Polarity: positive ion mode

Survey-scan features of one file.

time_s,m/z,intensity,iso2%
228,624.035,4.0e3,-
228,831.713,3.5e3,-
228,787.600,3.4e3,-
229,818.729,9.7e3,-
229,461.148,9.0e3,-
229,463.145,3.8e3,-
229,391.161,3.5e3,-
229,204.174,4.4e3,-
229,282.903,3.4e3,-
230,872.227,4.3e3,-
230,363.218,4.2e3,-
230,440.260,3.4e3,-
230,676.801,4.3e3,-
230,315.178,3.8e3,-
230,273.955,3.3e3,-
231,785.041,4.5e3,-
231,787.612,3.9e3,-
232,272.933,7.4e3,-
232,769.257,3.8e3,-
232,115.961,3.5e3,-
232,393.223,7.3e3,-
232,353.232,6.2e3,-
232,648.849,4.0e3,-
232,126.994,3.8e3,-
232,648.682,3.6e3,-
232,872.415,3.5e3,-
232,784.586,5.9e3,-
233,970.997,6.5e3,-
233,971.250,6.0e3,-
233,279.092,7.6e3,-
234,987.121,7.0e3,-
234,822.434,1.1e4,-
234,986.721,9.9e3,-
234,986.920,9.3e3,-
234,822.273,9.2e3,-
234,986.515,5.6e3,-
234,987.323,3.7e3,-
234,786.597,1.1e4,-
234,786.427,6.9e3,-
234,783.569,6.0e3,-
